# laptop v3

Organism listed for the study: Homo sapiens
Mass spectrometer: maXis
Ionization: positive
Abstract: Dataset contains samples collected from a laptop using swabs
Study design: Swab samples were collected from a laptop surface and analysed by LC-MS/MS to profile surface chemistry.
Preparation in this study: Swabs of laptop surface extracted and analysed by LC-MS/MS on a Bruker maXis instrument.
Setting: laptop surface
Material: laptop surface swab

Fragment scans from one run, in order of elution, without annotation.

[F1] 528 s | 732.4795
(155.1146, 3)|(226.9518, 7)|(697.9755, 3)|
(698.4863, 100)|(698.9883, 86)|(699.0705, 6)|
(699.3212, 3)|(699.4893, 36)|(699.9863, 13)|
(700.1819, 2)|(700.3680, 2)|(700.4947, 7)|
(728.4935, 3)|(729.5229, 5)|(729.9884, 4)|
(730.5249, 4)|(730.6531, 2)|(732.4904, 4)

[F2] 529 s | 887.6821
(226.9517, 3)|(265.9631, 1)|(289.1571, 1)|
(363.2360, 1)|(389.1921, 1)|(404.2532, 2)|
(574.3690, 1)|(603.3325, 2)|(629.3716, 1)|
(631.4316, 1)|(632.4394, 1)|(698.9873, 1)|
(841.3608, 1)|(860.6417, 1)|(885.5484, 2)|
(885.6292, 2)|(886.0527, 1)|(887.6817, 100)

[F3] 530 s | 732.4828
(226.9491, 2)|(697.9821, 3)|(698.4900, 100)|
(698.5904, 3)|(698.6649, 2)|(698.9065, 2)|
(698.9908, 86)|(699.3080, 2)|(699.4910, 36)|
(699.9933, 13)|(700.4978, 7)|(700.9943, 2)|
(709.4628, 4)|(728.5510, 3)|(729.5265, 4)|
(730.5354, 4)

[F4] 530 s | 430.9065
(90.9772, 16)|(158.9638, 56)|(158.9926, 15)|
(160.9694, 17)|(192.0649, 13)|(226.9506, 100)|
(226.9818, 13)|(227.0297, 14)|(227.9504, 24)|
(237.1682, 12)|(263.2074, 12)|(267.0993, 15)|
(311.2824, 12)|(365.1789, 13)|(365.2055, 12)|
(428.3167, 14)|(429.3190, 25)|(429.3655, 18)

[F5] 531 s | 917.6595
(218.1802, 12)|(226.9548, 28)|(257.8059, 12)|
(264.1273, 14)|(336.9403, 12)|(447.8996, 14)|
(469.9312, 16)|(576.9299, 15)|(599.4118, 13)|
(645.4681, 14)|(784.6382, 14)|(848.5790, 15)|
(861.1074, 12)|(909.1931, 12)|(913.6245, 20)|
(913.6733, 13)|(915.6770, 27)|(917.6552, 100)

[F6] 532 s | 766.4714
(158.9624, 27)|(226.9516, 100)|(362.9326, 32)|
(430.9167, 24)|(589.3795, 21)|(698.4916, 86)|
(698.9882, 47)|(699.0653, 22)|(699.4910, 73)|
(699.9999, 26)|(701.4981, 41)|(701.5307, 21)|
(731.3256, 22)|(763.5226, 48)|(764.0261, 72)|
(764.5312, 49)|(764.5739, 27)|(764.9232, 23)

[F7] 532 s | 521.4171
(51.8969, 7)|(151.0997, 5)|(162.9480, 9)|
(171.0311, 8)|(235.0993, 11)|(252.8683, 7)|
(333.1406, 7)|(418.2039, 7)|(448.9665, 5)|
(451.3163, 6)|(475.3860, 10)|(476.3793, 7)|
(490.3287, 9)|(506.4733, 8)|(518.8269, 9)|
(519.1938, 8)|(519.2935, 6)|(521.4162, 100)

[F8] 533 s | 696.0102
(678.0543, 100)|(692.1159, 88)|(692.4545, 89)|
(693.5162, 86)

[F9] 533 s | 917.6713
(226.9551, 100)|(243.1799, 30)|(255.1312, 30)|
(265.9615, 42)|(362.9308, 31)|(397.0727, 25)|
(436.8645, 29)|(683.9177, 26)|(697.5258, 25)|
(698.4852, 33)|(698.9839, 25)|(781.4122, 26)|
(838.5936, 32)|(846.6185, 27)|(913.6632, 35)|
(915.1024, 29)|(915.6450, 75)|(917.6738, 93)

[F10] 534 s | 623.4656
(106.0954, 8)|(109.1029, 8)|(133.0992, 8)|
(145.1051, 12)|(146.1090, 8)|(151.1487, 8)|
(159.1193, 13)|(160.1201, 8)|(192.2080, 8)|
(211.0929, 100)|(213.1643, 18)|(215.0664, 8)|
(217.0802, 10)|(241.2119, 8)|(340.3604, 9)|
(395.3659, 26)|(621.4877, 11)|(623.4625, 52)

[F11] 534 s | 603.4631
(138.9968, 13)|(158.9666, 15)|(191.0712, 12)|
(197.9763, 18)|(222.9731, 11)|(265.9670, 31)|
(266.9703, 12)|(319.1881, 100)|(320.1909, 20)|
(344.3831, 12)|(401.2878, 15)|(446.0389, 12)|
(534.4232, 12)|(588.5062, 12)|(600.7296, 11)|
(601.4398, 22)|(601.6559, 13)|(603.4623, 29)

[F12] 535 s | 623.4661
(95.0889, 12)|(111.1202, 12)|(158.9673, 12)|
(159.1184, 28)|(211.0952, 100)|(212.0957, 17)|
(217.0861, 13)|(227.1719, 14)|(256.2279, 13)|
(262.7202, 12)|(275.2784, 14)|(354.2347, 15)|
(372.2496, 14)|(395.3688, 42)|(396.3619, 21)|
(621.4368, 17)|(621.4797, 14)|(623.4629, 95)

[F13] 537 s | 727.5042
(158.9615, 7)|(262.2548, 22)|(263.2616, 11)|
(265.9603, 9)|(469.2919, 9)|(528.5067, 8)|
(547.5403, 7)|(548.5163, 6)|(593.4523, 13)|
(659.4897, 8)|(685.4351, 12)|(686.4205, 8)|
(698.4877, 22)|(698.9861, 18)|(708.5833, 11)|
(724.5713, 10)|(725.5353, 9)|(727.5060, 100)

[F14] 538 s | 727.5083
(216.9138, 3)|(226.9505, 4)|(262.2506, 7)|
(280.2625, 3)|(417.2172, 4)|(593.4520, 4)|
(685.4356, 6)|(686.4388, 4)|(698.4885, 7)|
(698.9959, 3)|(708.4267, 3)|(709.5879, 4)|
(723.5667, 3)|(724.5772, 4)|(724.9941, 4)|
(725.5098, 3)|(725.9886, 4)|(727.5075, 100)

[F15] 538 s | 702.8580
(90.9769, 11)|(158.9653, 24)|(164.9284, 12)|
(223.1003, 12)|(226.9520, 59)|(349.2200, 13)|
(365.1354, 22)|(383.2160, 11)|(417.2186, 20)|
(445.2487, 15)|(445.2907, 18)|(447.2661, 12)|
(448.2764, 12)|(677.8508, 12)|(698.9824, 100)|
(699.4917, 69)|(699.9921, 28)|(700.5002, 18)

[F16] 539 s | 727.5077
(158.9602, 1)|(226.9542, 4)|(265.9663, 1)|
(546.5383, 2)|(662.4708, 1)|(685.4363, 2)|
(698.4830, 2)|(698.9866, 2)|(705.8399, 1)|
(723.5550, 2)|(724.5679, 2)|(724.8218, 2)|
(724.9978, 1)|(725.3411, 2)|(725.5040, 2)|
(725.5849, 2)|(725.6335, 1)|(727.5092, 100)

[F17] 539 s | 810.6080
(129.9866, 18)|(197.9704, 21)|(217.0975, 11)|
(226.9507, 36)|(265.9634, 47)|(277.1187, 13)|
(362.9189, 17)|(401.9404, 16)|(469.9168, 12)|
(497.2948, 11)|(524.9767, 11)|(559.3871, 13)|
(728.0168, 14)|(776.0534, 12)|(779.5378, 11)|
(807.0525, 11)|(807.4841, 11)|(810.6001, 100)

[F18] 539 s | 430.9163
(132.9224, 12)|(137.0530, 10)|(158.0508, 9)|
(158.9651, 87)|(224.9218, 10)|(226.9519, 100)|
(227.9498, 9)|(229.0048, 12)|(231.1009, 13)|
(311.2851, 10)|(317.1041, 11)|(334.1716, 10)|
(350.6734, 10)|(366.2312, 11)|(385.1455, 11)|
(429.2380, 10)|(429.2942, 12)|(429.3417, 13)

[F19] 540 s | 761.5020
(129.9906, 9)|(218.9260, 10)|(226.9572, 19)|
(402.2238, 10)|(709.3431, 10)|(726.9996, 14)|
(727.5082, 100)|(728.0099, 53)|(728.5095, 26)|
(729.0073, 20)|(737.8185, 9)|(757.5283, 11)|
(758.3595, 9)|(758.4620, 21)|(758.5175, 11)|
(758.5923, 12)|(758.9836, 12)|(759.5541, 24)

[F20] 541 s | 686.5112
(129.9844, 67)|(153.0908, 38)|(205.0808, 54)|
(365.1263, 40)|(377.2571, 38)|(395.4416, 38)|
(401.2274, 73)|(401.9489, 38)|(402.2341, 53)|
(427.2507, 37)|(587.7147, 39)|(615.4660, 38)|
(666.9827, 40)|(682.7708, 42)|(683.4738, 100)|
(683.9639, 54)|(684.4721, 67)|(684.9731, 51)

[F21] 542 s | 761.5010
(141.0579, 4)|(158.9636, 5)|(226.9560, 14)|
(362.9210, 5)|(430.9001, 4)|(709.9265, 4)|
(727.5103, 100)|(728.0099, 72)|(728.1119, 4)|
(728.5134, 41)|(729.0132, 17)|(757.5496, 5)|
(757.5781, 9)|(758.5078, 7)|(758.5698, 6)|
(759.0077, 4)|(759.5488, 11)|(759.8613, 4)

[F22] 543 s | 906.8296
(158.9622, 26)|(226.9508, 100)|(285.1604, 15)|
(304.9749, 14)|(362.9298, 64)|(394.2524, 14)|
(429.3166, 15)|(643.5142, 16)|(902.5965, 22)|
(902.6412, 20)|(903.1202, 32)|(903.3366, 19)|
(903.6299, 41)|(904.1400, 18)|(904.6286, 28)|
(904.6799, 31)|(905.1623, 19)|(905.2714, 17)

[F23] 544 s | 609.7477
(129.9909, 46)|(158.9624, 27)|(159.9668, 24)|
(174.9226, 26)|(226.9506, 56)|(238.0079, 26)|
(265.9635, 60)|(267.1534, 39)|(327.2210, 26)|
(476.1149, 32)|(542.9520, 28)|(566.1904, 28)|
(574.0241, 26)|(579.3339, 33)|(585.7072, 25)|
(607.4755, 33)|(608.1655, 30)|(609.7453, 100)

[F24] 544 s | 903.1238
(68.9889, 17)|(226.9521, 48)|(243.9466, 14)|
(265.9657, 33)|(294.9407, 20)|(362.9307, 57)|
(430.9131, 33)|(498.9041, 32)|(559.5199, 23)|
(566.8870, 24)|(616.4611, 16)|(634.8800, 16)|
(705.4998, 14)|(899.5305, 20)|(899.6304, 17)|
(899.6948, 30)|(900.6158, 20)|(903.1184, 100)

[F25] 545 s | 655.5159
(132.9914, 11)|(142.9489, 11)|(146.1115, 11)|
(158.9692, 11)|(173.1336, 10)|(226.9517, 17)|
(294.7593, 10)|(372.2152, 10)|(385.2360, 16)|
(399.2575, 12)|(401.2316, 11)|(402.2181, 11)|
(486.2865, 10)|(582.9048, 10)|(636.0761, 10)|
(653.4507, 16)|(653.5189, 15)|(655.5139, 100)

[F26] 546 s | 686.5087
(129.9909, 17)|(223.1022, 20)|(226.9499, 48)|
(260.8736, 17)|(265.9588, 23)|(283.2834, 17)|
(343.2292, 18)|(344.9923, 21)|(401.2267, 100)|
(402.2400, 23)|(403.2360, 19)|(430.9191, 17)|
(488.8374, 17)|(620.4991, 25)|(683.4771, 90)|
(683.9635, 75)|(684.4625, 43)|(684.9777, 25)

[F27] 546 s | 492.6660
(130.9924, 29)|(161.0221, 33)|(206.9073, 31)|
(218.0773, 21)|(218.9209, 22)|(226.9551, 32)|
(259.0876, 23)|(261.1079, 23)|(269.9826, 22)|
(280.8786, 23)|(287.0472, 24)|(315.1847, 22)|
(317.1788, 28)|(357.1408, 20)|(401.0884, 23)|
(445.3082, 22)|(490.2888, 23)|(492.6680, 100)

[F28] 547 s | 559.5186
(137.0997, 9)|(158.9672, 12)|(213.0182, 10)|
(217.0947, 12)|(219.0680, 10)|(235.1206, 13)|
(254.1124, 10)|(263.1647, 17)|(265.9594, 14)|
(267.8077, 9)|(289.1397, 11)|(302.1790, 10)|
(304.8846, 12)|(338.0178, 11)|(365.1973, 9)|
(374.9821, 11)|(556.3021, 11)|(559.5168, 100)

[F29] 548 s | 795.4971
(226.9484, 27)|(265.9643, 29)|(352.9221, 26)|
(379.2179, 23)|(430.9113, 26)|(727.5035, 91)|
(728.0071, 79)|(728.5114, 100)|(729.0048, 43)|
(729.5798, 25)|(735.4014, 24)|(740.5167, 23)|
(768.5297, 24)|(792.5233, 58)|(792.5568, 52)|
(793.0266, 95)|(793.5704, 26)|(795.4951, 37)

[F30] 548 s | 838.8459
(158.9628, 28)|(219.9488, 13)|(226.9526, 100)|
(227.9572, 17)|(249.1572, 13)|(269.0294, 14)|
(291.1583, 22)|(361.1435, 13)|(362.9265, 28)|
(423.2447, 14)|(430.9162, 34)|(513.3157, 15)|
(565.4613, 14)|(585.3235, 19)|(599.4773, 13)|
(689.9418, 17)|(802.1030, 20)|(806.5359, 15)
